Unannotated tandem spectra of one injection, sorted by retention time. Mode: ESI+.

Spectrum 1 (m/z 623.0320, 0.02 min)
274.930 -> 47
287.946 -> 53
289.944 -> 89
311.950 -> 43
331.952 -> 103
351.960 -> 73
373.960 -> 51
393.971 -> 253
413.975 -> 154
415.970 -> 146
455.984 -> 157
457.981 -> 54
475.994 -> 247
477.989 -> 420
540.008 -> 999
541.011 -> 118
558.012 -> 301
623.032 -> 913

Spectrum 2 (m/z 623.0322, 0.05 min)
289.942 -> 67
290.927 -> 48
291.933 -> 46
331.953 -> 100
351.958 -> 81
353.955 -> 47
393.970 -> 228
413.974 -> 147
415.969 -> 153
455.984 -> 165
457.984 -> 63
475.993 -> 257
477.989 -> 412
478.985 -> 58
540.005 -> 999
541.007 -> 125
558.016 -> 316
623.032 -> 918

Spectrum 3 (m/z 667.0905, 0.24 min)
242.926 -> 17
272.928 -> 21
288.882 -> 21
314.935 -> 17
393.974 -> 30
413.975 -> 28
414.970 -> 17
415.971 -> 37
455.973 -> 28
476.002 -> 26
477.992 -> 32
540.006 -> 124
558.024 -> 41
621.872 -> 40
622.033 -> 999
622.920 -> 39
623.029 -> 188
624.027 -> 62

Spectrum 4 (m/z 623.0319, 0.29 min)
289.942 -> 74
290.927 -> 45
329.955 -> 48
331.953 -> 113
351.961 -> 93
393.972 -> 218
395.967 -> 46
413.977 -> 147
415.972 -> 129
455.988 -> 200
457.983 -> 61
475.993 -> 217
477.989 -> 377
478.989 -> 46
540.006 -> 999
541.010 -> 129
558.018 -> 321
623.032 -> 916

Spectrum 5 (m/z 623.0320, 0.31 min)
269.938 -> 45
289.941 -> 77
331.953 -> 131
351.958 -> 81
353.958 -> 47
393.969 -> 219
395.964 -> 44
413.974 -> 149
415.972 -> 130
455.988 -> 213
457.983 -> 71
475.992 -> 217
477.990 -> 368
478.986 -> 45
540.006 -> 999
541.010 -> 125
558.015 -> 352
623.031 -> 901

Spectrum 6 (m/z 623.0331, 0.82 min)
289.945 -> 79
331.951 -> 122
351.962 -> 94
353.958 -> 54
393.971 -> 253
395.972 -> 48
413.975 -> 140
415.970 -> 139
416.958 -> 50
455.987 -> 201
457.985 -> 62
475.993 -> 221
477.989 -> 422
478.982 -> 59
540.006 -> 999
541.012 -> 114
558.017 -> 338
623.031 -> 870

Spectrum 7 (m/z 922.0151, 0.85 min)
211.060 -> 54
622.044 -> 69
922.023 -> 999

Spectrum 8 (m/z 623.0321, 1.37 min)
289.940 -> 90
291.941 -> 59
331.953 -> 122
333.950 -> 54
351.959 -> 92
373.966 -> 49
393.969 -> 274
413.977 -> 171
415.971 -> 152
455.988 -> 183
457.981 -> 62
475.993 -> 225
477.988 -> 371
478.992 -> 52
540.005 -> 999
541.006 -> 121
558.016 -> 340
623.032 -> 898

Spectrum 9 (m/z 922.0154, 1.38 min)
266.971 -> 50
922.015 -> 999

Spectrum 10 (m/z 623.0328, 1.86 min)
289.941 -> 80
290.927 -> 53
331.953 -> 128
333.947 -> 62
351.959 -> 89
353.951 -> 49
393.969 -> 290
413.976 -> 153
415.970 -> 152
455.985 -> 199
457.984 -> 76
475.994 -> 255
477.989 -> 405
540.003 -> 999
541.002 -> 116
558.016 -> 341
559.023 -> 48
623.032 -> 956

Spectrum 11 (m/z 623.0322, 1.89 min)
269.933 -> 55
287.951 -> 60
289.943 -> 82
331.953 -> 93
333.952 -> 55
351.958 -> 104
353.956 -> 55
393.971 -> 290
413.975 -> 150
415.972 -> 133
455.988 -> 191
457.985 -> 76
475.994 -> 247
477.991 -> 396
540.006 -> 999
541.010 -> 128
558.018 -> 376
623.031 -> 915

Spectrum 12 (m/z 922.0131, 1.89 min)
921.789 -> 42
921.876 -> 144
922.016 -> 999

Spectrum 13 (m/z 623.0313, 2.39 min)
287.948 -> 54
289.944 -> 89
290.929 -> 53
291.939 -> 58
331.954 -> 111
351.959 -> 97
393.971 -> 244
413.976 -> 143
415.972 -> 139
455.989 -> 201
457.983 -> 68
475.994 -> 225
477.989 -> 411
478.983 -> 56
540.006 -> 999
541.007 -> 93
558.014 -> 309
623.030 -> 911

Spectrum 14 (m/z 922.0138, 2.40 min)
554.960 -> 54
922.010 -> 999

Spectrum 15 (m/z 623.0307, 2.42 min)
287.946 -> 57
289.945 -> 77
329.957 -> 52
331.953 -> 116
351.961 -> 86
353.956 -> 55
393.970 -> 227
413.979 -> 136
415.973 -> 161
455.988 -> 226
457.984 -> 76
475.994 -> 215
477.989 -> 408
540.006 -> 999
541.008 -> 89
558.018 -> 321
559.017 -> 56
623.030 -> 832

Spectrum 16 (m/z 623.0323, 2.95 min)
125.993 -> 44
269.935 -> 52
287.950 -> 52
289.942 -> 73
331.953 -> 130
351.961 -> 87
393.970 -> 229
413.975 -> 144
415.971 -> 158
455.988 -> 192
457.985 -> 76
475.992 -> 218
477.988 -> 349
478.989 -> 67
540.006 -> 980
541.004 -> 137
558.017 -> 329
623.032 -> 999

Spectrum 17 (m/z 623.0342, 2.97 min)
287.947 -> 53
289.944 -> 76
290.922 -> 52
329.959 -> 55
331.954 -> 128
351.961 -> 107
393.970 -> 262
413.976 -> 137
415.970 -> 144
455.988 -> 229
457.980 -> 60
475.994 -> 242
477.988 -> 374
478.991 -> 57
540.007 -> 999
541.006 -> 141
558.019 -> 354
623.033 -> 899

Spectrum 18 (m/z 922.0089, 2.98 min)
98.993 -> 55
193.024 -> 61
301.146 -> 62
626.842 -> 59
789.999 -> 73
922.007 -> 999

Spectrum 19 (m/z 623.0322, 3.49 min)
289.943 -> 68
331.953 -> 137
351.959 -> 83
353.951 -> 72
393.969 -> 252
395.962 -> 51
413.975 -> 152
415.972 -> 167
455.987 -> 236
457.986 -> 63
475.992 -> 233
477.988 -> 432
478.992 -> 55
540.005 -> 999
541.009 -> 102
558.015 -> 356
559.020 -> 51
623.031 -> 916

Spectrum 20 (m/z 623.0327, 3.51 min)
289.938 -> 61
290.927 -> 56
331.951 -> 103
351.958 -> 100
353.951 -> 50
393.972 -> 222
395.967 -> 51
413.977 -> 172
415.970 -> 155
455.988 -> 186
457.985 -> 64
475.993 -> 255
477.990 -> 409
478.987 -> 65
540.007 -> 999
541.003 -> 116
558.019 -> 356
623.033 -> 864

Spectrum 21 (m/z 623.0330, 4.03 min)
289.938 -> 68
290.927 -> 56
309.954 -> 49
331.955 -> 152
351.958 -> 111
353.957 -> 67
393.967 -> 226
413.975 -> 193
415.972 -> 155
455.986 -> 222
457.987 -> 71
475.994 -> 271
477.988 -> 371
478.988 -> 56
540.006 -> 999
541.006 -> 117
558.017 -> 330
623.031 -> 876

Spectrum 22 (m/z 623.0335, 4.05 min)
125.993 -> 59
269.938 -> 60
289.943 -> 69
329.956 -> 53
331.952 -> 117
351.959 -> 113
393.971 -> 231
413.977 -> 147
415.975 -> 143
455.987 -> 213
457.977 -> 62
475.992 -> 238
477.988 -> 382
478.982 -> 52
540.007 -> 999
541.009 -> 127
558.017 -> 329
623.029 -> 772

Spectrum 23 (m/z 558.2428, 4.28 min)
147.999 -> 177
314.193 -> 125
378.104 -> 110
413.257 -> 147
484.244 -> 96
501.253 -> 105
502.255 -> 120
506.184 -> 124
520.261 -> 134
537.249 -> 96
539.223 -> 101
554.247 -> 90
555.174 -> 145
555.248 -> 538
556.249 -> 364
558.243 -> 999

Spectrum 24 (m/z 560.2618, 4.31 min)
241.978 -> 13
281.167 -> 13
337.249 -> 21
379.217 -> 13
486.244 -> 15
502.152 -> 15
506.227 -> 34
516.102 -> 14
522.219 -> 31
524.242 -> 22
525.253 -> 14
541.239 -> 17
554.247 -> 35
555.250 -> 13
556.252 -> 17
558.251 -> 52
560.261 -> 999

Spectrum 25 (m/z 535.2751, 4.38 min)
148.006 -> 999
208.066 -> 118
227.141 -> 106
319.243 -> 127
337.254 -> 449
338.252 -> 108
377.241 -> 109
395.255 -> 438
413.257 -> 160
431.275 -> 189
462.206 -> 121
462.265 -> 766
463.268 -> 202
480.277 -> 142
484.179 -> 145
484.247 -> 832
502.261 -> 860
520.270 -> 638

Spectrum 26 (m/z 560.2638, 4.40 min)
241.997 -> 21
319.242 -> 16
337.237 -> 14
342.149 -> 12
369.960 -> 13
494.000 -> 14
512.967 -> 34
516.121 -> 12
516.205 -> 23
517.198 -> 12
522.241 -> 13
524.251 -> 14
540.205 -> 13
554.259 -> 52
556.251 -> 12
558.282 -> 13
560.264 -> 999

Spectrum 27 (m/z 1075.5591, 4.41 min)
462.208 -> 23
462.263 -> 93
463.252 -> 30
481.276 -> 25
516.274 -> 24
520.243 -> 39
520.276 -> 43
521.278 -> 57
538.269 -> 113
539.263 -> 53
539.293 -> 48
560.093 -> 43
560.262 -> 999
561.197 -> 50
561.263 -> 204
562.244 -> 57
562.271 -> 81
1075.557 -> 49

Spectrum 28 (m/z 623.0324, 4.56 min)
289.943 -> 94
290.922 -> 55
329.953 -> 54
331.953 -> 127
351.959 -> 77
353.953 -> 51
393.970 -> 228
413.976 -> 152
415.969 -> 163
455.987 -> 185
457.984 -> 79
475.995 -> 217
477.989 -> 381
478.991 -> 50
540.006 -> 999
541.010 -> 117
558.018 -> 324
623.031 -> 806

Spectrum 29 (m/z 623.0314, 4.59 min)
287.945 -> 57
289.944 -> 75
291.936 -> 68
331.955 -> 171
351.964 -> 91
393.969 -> 187
395.963 -> 58
413.974 -> 175
415.971 -> 151
455.986 -> 226
457.982 -> 58
475.992 -> 263
477.988 -> 406
478.991 -> 63
540.005 -> 999
541.003 -> 135
558.016 -> 318
623.031 -> 888

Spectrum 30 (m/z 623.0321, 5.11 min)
125.991 -> 56
287.947 -> 56
331.955 -> 165
351.959 -> 94
353.956 -> 75
393.970 -> 241
395.968 -> 67
413.974 -> 144
415.970 -> 140
455.990 -> 190
457.981 -> 59
475.995 -> 259
477.988 -> 374
540.007 -> 999
541.013 -> 125
558.018 -> 278
559.013 -> 56
623.032 -> 891

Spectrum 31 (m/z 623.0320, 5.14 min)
289.942 -> 65
329.958 -> 60
331.955 -> 103
333.947 -> 49
351.957 -> 121
352.946 -> 52
353.952 -> 77
393.968 -> 271
413.975 -> 159
415.974 -> 157
455.989 -> 253
457.982 -> 71
475.994 -> 193
477.988 -> 383
540.007 -> 999
541.004 -> 123
558.016 -> 322
623.034 -> 838

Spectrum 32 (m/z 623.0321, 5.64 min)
269.932 -> 64
289.943 -> 106
290.929 -> 78
331.950 -> 137
351.961 -> 116
393.969 -> 295
413.975 -> 141
415.971 -> 127
455.985 -> 234
457.982 -> 71
475.945 -> 59
475.992 -> 245
477.988 -> 452
478.989 -> 72
540.003 -> 999
541.009 -> 122
558.013 -> 294
623.029 -> 809

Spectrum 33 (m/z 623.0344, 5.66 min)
289.942 -> 100
331.954 -> 123
351.959 -> 101
353.955 -> 65
391.980 -> 66
393.970 -> 268
395.963 -> 63
413.975 -> 161
415.972 -> 183
455.986 -> 208
457.974 -> 64
475.993 -> 249
477.991 -> 346
478.986 -> 57
540.008 -> 999
541.008 -> 137
558.017 -> 279
623.032 -> 878

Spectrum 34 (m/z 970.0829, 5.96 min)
112.089 -> 31
267.913 -> 29
274.080 -> 48
347.211 -> 30
349.060 -> 999
349.983 -> 35
350.061 -> 168
351.064 -> 32
367.013 -> 32
367.073 -> 91
396.150 -> 30
437.049 -> 37
574.835 -> 28
643.872 -> 36
644.011 -> 352
645.021 -> 85

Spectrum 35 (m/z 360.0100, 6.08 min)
106.089 -> 54
292.905 -> 52
340.346 -> 114
358.363 -> 999

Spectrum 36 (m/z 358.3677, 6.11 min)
102.095 -> 33
133.078 -> 31
192.020 -> 34
316.264 -> 36
340.363 -> 180
356.348 -> 32
358.363 -> 999

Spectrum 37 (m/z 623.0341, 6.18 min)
287.934 -> 58
289.945 -> 84
290.930 -> 58
311.949 -> 55
331.954 -> 132
351.957 -> 119
353.947 -> 66
393.969 -> 270
413.974 -> 190
415.970 -> 156
455.989 -> 271
457.983 -> 91
475.992 -> 301
477.988 -> 494
540.004 -> 999
541.005 -> 121
558.018 -> 376
623.032 -> 858

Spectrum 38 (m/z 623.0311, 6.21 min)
269.938 -> 63
289.941 -> 100
331.951 -> 140
351.955 -> 121
391.978 -> 54
393.971 -> 231
413.978 -> 152
415.969 -> 116
455.988 -> 238
457.983 -> 58
475.992 -> 243
477.988 -> 398
478.986 -> 54
540.006 -> 999
541.009 -> 88
558.016 -> 365
559.018 -> 65
623.033 -> 838

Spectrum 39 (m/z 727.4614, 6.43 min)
111.126 -> 44
149.022 -> 61
184.076 -> 69
244.888 -> 35
303.118 -> 35
342.893 -> 37
373.122 -> 35
384.217 -> 33
475.060 -> 41
522.799 -> 34
542.448 -> 46
542.489 -> 41
543.474 -> 87
641.332 -> 34
666.489 -> 35
667.441 -> 35
727.465 -> 999

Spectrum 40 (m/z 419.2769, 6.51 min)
111.048 -> 27
134.089 -> 24
184.074 -> 34
186.966 -> 27
187.075 -> 25
216.980 -> 31
293.083 -> 40
293.118 -> 102
305.071 -> 24
333.164 -> 25
419.275 -> 999

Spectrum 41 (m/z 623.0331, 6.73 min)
125.991 -> 54
289.945 -> 106
291.943 -> 58
331.954 -> 131
351.956 -> 76
353.952 -> 74
393.968 -> 296
413.975 -> 189
415.974 -> 174
455.987 -> 182
457.979 -> 76
475.992 -> 245
477.989 -> 404
478.986 -> 70
540.005 -> 999
541.009 -> 121
558.014 -> 316
623.035 -> 822

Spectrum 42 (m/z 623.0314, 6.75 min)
287.950 -> 60
289.947 -> 111
331.951 -> 136
351.960 -> 151
353.962 -> 65
393.968 -> 269
411.978 -> 66
413.980 -> 150
415.973 -> 145
455.987 -> 178
457.979 -> 75
475.996 -> 227
477.988 -> 454
478.995 -> 83
540.006 -> 999
541.008 -> 123
558.013 -> 371
623.034 -> 723

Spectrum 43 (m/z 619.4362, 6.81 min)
289.947 -> 50
290.923 -> 60
331.950 -> 92
351.947 -> 62
373.963 -> 76
393.971 -> 209
395.971 -> 54
413.975 -> 123
415.967 -> 148
455.986 -> 177
457.978 -> 70
475.992 -> 214
477.993 -> 402
540.008 -> 999
541.006 -> 88
558.014 -> 314
559.022 -> 48
619.437 -> 171

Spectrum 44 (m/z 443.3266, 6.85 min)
184.077 -> 45
443.330 -> 999

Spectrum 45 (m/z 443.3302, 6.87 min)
261.101 -> 58
443.334 -> 999

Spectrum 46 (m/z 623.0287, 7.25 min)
289.946 -> 83
329.957 -> 79
331.954 -> 153
351.955 -> 94
393.966 -> 267
395.966 -> 80
413.978 -> 217
415.942 -> 81
415.975 -> 186
455.986 -> 187
457.979 -> 84
475.984 -> 262
477.990 -> 453
478.986 -> 83
540.008 -> 999
541.009 -> 161
558.011 -> 361
623.033 -> 984

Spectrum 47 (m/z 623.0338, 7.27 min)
245.937 -> 74
289.944 -> 79
291.931 -> 72
331.947 -> 122
351.959 -> 96
391.976 -> 65
393.969 -> 187
413.976 -> 171
415.974 -> 189
455.986 -> 157
457.986 -> 102
475.995 -> 212
477.990 -> 412
478.982 -> 71
540.006 -> 999
541.007 -> 113
558.019 -> 278
623.029 -> 890

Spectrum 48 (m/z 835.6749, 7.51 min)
146.980 -> 90
164.993 -> 53
184.072 -> 999
185.066 -> 80
186.066 -> 52
226.943 -> 58
256.986 -> 45
652.595 -> 415
653.542 -> 40
653.610 -> 135
776.474 -> 58
776.590 -> 136
777.497 -> 45
777.583 -> 109
778.611 -> 58

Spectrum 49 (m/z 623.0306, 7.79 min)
289.937 -> 97
331.956 -> 123
333.948 -> 100
351.956 -> 89
353.956 -> 82
373.968 -> 92
393.973 -> 227
395.976 -> 70
413.977 -> 225
415.969 -> 130
455.986 -> 190
475.993 -> 236
477.985 -> 404
540.004 -> 991
541.008 -> 113
558.012 -> 341
559.020 -> 76
623.031 -> 999

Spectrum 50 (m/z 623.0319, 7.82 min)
289.938 -> 100
291.938 -> 81
329.959 -> 71
331.948 -> 141
351.965 -> 82
391.972 -> 64
393.962 -> 266
413.977 -> 205
415.964 -> 128
416.957 -> 74
455.985 -> 235
457.981 -> 78
475.990 -> 288
477.989 -> 457
540.006 -> 999
541.010 -> 166
558.014 -> 283
623.034 -> 917

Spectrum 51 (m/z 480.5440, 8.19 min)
109.064 -> 59
135.011 -> 76
146.982 -> 54
150.026 -> 57
158.967 -> 57
254.285 -> 82
256.277 -> 57
256.300 -> 134
459.336 -> 55
480.546 -> 999

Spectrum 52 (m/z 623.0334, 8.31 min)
245.938 -> 78
287.946 -> 117
289.943 -> 131
331.956 -> 183
351.964 -> 108
371.959 -> 81
373.962 -> 130
393.974 -> 348
413.971 -> 245
415.976 -> 135
455.989 -> 267
457.982 -> 93
475.997 -> 259
477.988 -> 551
540.007 -> 999
541.012 -> 185
558.019 -> 389
623.031 -> 923

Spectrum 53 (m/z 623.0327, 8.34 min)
289.944 -> 91
331.952 -> 115
351.959 -> 97
352.947 -> 95
353.960 -> 83
391.979 -> 68
393.972 -> 239
413.977 -> 119
415.957 -> 169
455.987 -> 149
475.991 -> 243
477.989 -> 487
478.987 -> 62
539.915 -> 75
540.010 -> 999
541.006 -> 115
558.020 -> 332
623.032 -> 714

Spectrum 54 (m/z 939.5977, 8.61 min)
184.076 -> 33
200.946 -> 16
226.953 -> 19
243.927 -> 9
270.978 -> 12
294.927 -> 15
305.975 -> 32
307.990 -> 24
341.052 -> 9
362.928 -> 13
394.897 -> 15
430.900 -> 10
436.890 -> 9
530.872 -> 9
662.420 -> 12
936.759 -> 9
937.596 -> 22
939.600 -> 999

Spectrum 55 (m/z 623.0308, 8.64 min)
226.954 -> 86
287.946 -> 86
292.923 -> 76
331.953 -> 186
351.961 -> 121
353.958 -> 125
393.973 -> 264
411.985 -> 79
413.973 -> 242
415.967 -> 237
455.990 -> 233
457.976 -> 77
475.988 -> 243
477.987 -> 487
540.003 -> 966
541.006 -> 95
558.015 -> 298
623.033 -> 999

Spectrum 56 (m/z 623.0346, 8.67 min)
216.921 -> 79
287.948 -> 78
289.946 -> 71
291.942 -> 90
331.956 -> 115
351.961 -> 130
393.962 -> 186
413.977 -> 120
415.968 -> 100
455.988 -> 140
457.979 -> 69
475.994 -> 193
477.986 -> 313
478.974 -> 63
540.008 -> 999
540.991 -> 103
558.020 -> 230
623.033 -> 890

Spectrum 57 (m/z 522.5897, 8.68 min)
149.135 -> 37
184.889 -> 77
216.925 -> 57
252.879 -> 58
264.240 -> 36
268.302 -> 153
269.310 -> 44
270.321 -> 92
272.294 -> 36
284.304 -> 37
296.326 -> 136
298.350 -> 41
358.326 -> 34
481.287 -> 43
522.593 -> 999

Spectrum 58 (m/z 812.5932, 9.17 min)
146.978 -> 76
158.958 -> 45
184.039 -> 54
184.075 -> 999
185.069 -> 51
200.952 -> 205
226.953 -> 85
253.117 -> 47
270.980 -> 65
336.922 -> 154
352.881 -> 49
362.927 -> 49
404.886 -> 80
404.908 -> 74
472.892 -> 46
751.504 -> 52
810.537 -> 50
812.588 -> 57

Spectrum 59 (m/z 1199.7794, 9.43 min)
226.946 -> 118
516.937 -> 21
1197.766 -> 88
1199.775 -> 999

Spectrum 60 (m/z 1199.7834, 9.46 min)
226.946 -> 29
299.069 -> 17
488.868 -> 21
563.219 -> 18
619.301 -> 19
731.418 -> 19
1197.686 -> 18
1197.808 -> 25
1199.781 -> 999

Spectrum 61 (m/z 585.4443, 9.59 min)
176.063 -> 60
176.992 -> 23
190.926 -> 22
226.918 -> 40
226.949 -> 47
242.941 -> 31
312.280 -> 24
313.879 -> 23
345.392 -> 23
512.376 -> 27
521.970 -> 24
529.388 -> 57
530.403 -> 38
547.388 -> 26
582.426 -> 40
583.464 -> 44
585.448 -> 999

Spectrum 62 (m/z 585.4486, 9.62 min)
135.007 -> 59
158.966 -> 173
175.038 -> 80
226.941 -> 179
227.950 -> 56
243.946 -> 58
244.976 -> 56
485.350 -> 74
511.373 -> 126
529.384 -> 166
547.391 -> 55
582.427 -> 74
583.394 -> 78
583.460 -> 121
583.491 -> 124
585.443 -> 999

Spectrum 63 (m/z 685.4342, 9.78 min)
685.434 -> 999

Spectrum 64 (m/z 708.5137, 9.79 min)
200.950 -> 127
336.925 -> 70
383.135 -> 75
439.199 -> 144
440.224 -> 70
495.266 -> 868
496.274 -> 161
551.245 -> 92
551.329 -> 999
552.324 -> 373
553.322 -> 111
607.382 -> 618
608.301 -> 74
608.398 -> 331
609.401 -> 67
663.369 -> 94
663.449 -> 380
664.452 -> 230

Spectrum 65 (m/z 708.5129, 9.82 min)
167.999 -> 67
200.952 -> 115
383.135 -> 85
439.190 -> 199
440.209 -> 75
495.257 -> 811
496.263 -> 350
551.329 -> 999
552.334 -> 342
553.356 -> 79
607.328 -> 131
607.391 -> 762
608.297 -> 85
608.397 -> 370
663.377 -> 78
663.463 -> 285
664.412 -> 87
664.461 -> 149

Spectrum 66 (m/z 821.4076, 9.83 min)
158.972 -> 32
160.129 -> 38
162.049 -> 25
200.003 -> 21
216.926 -> 37
226.953 -> 41
559.505 -> 24
685.196 -> 38
685.245 -> 35
685.302 -> 75
685.434 -> 999
686.261 -> 31
686.338 -> 88
686.441 -> 510
687.361 -> 21
687.422 -> 123
726.466 -> 21
817.624 -> 21

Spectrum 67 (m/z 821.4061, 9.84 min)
132.984 -> 37
156.107 -> 34
158.033 -> 36
158.093 -> 34
158.970 -> 54
162.101 -> 34
200.952 -> 49
216.866 -> 35
216.925 -> 60
226.960 -> 61
685.319 -> 89
685.431 -> 999
686.440 -> 468
687.436 -> 149
819.774 -> 34

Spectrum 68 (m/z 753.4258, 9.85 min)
158.973 -> 38
216.918 -> 39
226.950 -> 148
345.030 -> 44
495.253 -> 40
619.501 -> 38
663.463 -> 44
685.238 -> 80
685.292 -> 103
685.331 -> 128
685.430 -> 999
686.342 -> 50
686.448 -> 344
687.381 -> 43
687.437 -> 220
688.436 -> 57

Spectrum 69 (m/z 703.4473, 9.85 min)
158.962 -> 336
200.958 -> 69
216.918 -> 61
226.885 -> 65
226.951 -> 999
227.950 -> 46
228.955 -> 50
294.937 -> 98
312.033 -> 46
345.236 -> 47
362.915 -> 53
496.238 -> 46
551.324 -> 73
701.576 -> 58

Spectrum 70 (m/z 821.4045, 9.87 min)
156.097 -> 64
158.963 -> 77
193.178 -> 54
216.918 -> 74
226.918 -> 56
226.949 -> 170
227.950 -> 57
259.127 -> 60
550.979 -> 52
685.435 -> 999
686.237 -> 63
686.343 -> 91
686.436 -> 466
686.664 -> 52
687.447 -> 88
688.437 -> 70
819.570 -> 65

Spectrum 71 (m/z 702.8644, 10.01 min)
128.144 -> 34
134.019 -> 52
158.964 -> 149
168.009 -> 46
180.984 -> 34
200.960 -> 35
226.951 -> 999
227.951 -> 55
294.938 -> 70
298.025 -> 47
362.881 -> 34
362.921 -> 116
430.910 -> 48
471.405 -> 41
699.450 -> 42
700.592 -> 65

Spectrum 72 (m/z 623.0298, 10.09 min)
158.968 -> 250
200.949 -> 250
216.926 -> 732
218.918 -> 174
226.947 -> 999
294.938 -> 171
308.935 -> 167
475.998 -> 252
477.969 -> 239
539.935 -> 217
540.002 -> 422
553.436 -> 133
557.990 -> 167
581.496 -> 134
583.487 -> 231
620.470 -> 133
621.493 -> 333
623.024 -> 904

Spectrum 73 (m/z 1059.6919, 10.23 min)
158.965 -> 598
226.950 -> 999
227.954 -> 82
239.228 -> 55
294.946 -> 103
312.007 -> 54
336.935 -> 61
352.890 -> 57
416.843 -> 57
474.943 -> 82
855.405 -> 77
855.698 -> 95
855.764 -> 141
856.763 -> 66

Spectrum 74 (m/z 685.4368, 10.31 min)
168.050 -> 34
176.066 -> 39
226.953 -> 68
271.977 -> 32
429.071 -> 34
682.558 -> 34
682.631 -> 34
685.436 -> 999

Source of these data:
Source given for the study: animalia
MS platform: maXis
Preparation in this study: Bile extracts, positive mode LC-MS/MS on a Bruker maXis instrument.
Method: positive mode LC-MS/MS, maXis
Material: bile
Project: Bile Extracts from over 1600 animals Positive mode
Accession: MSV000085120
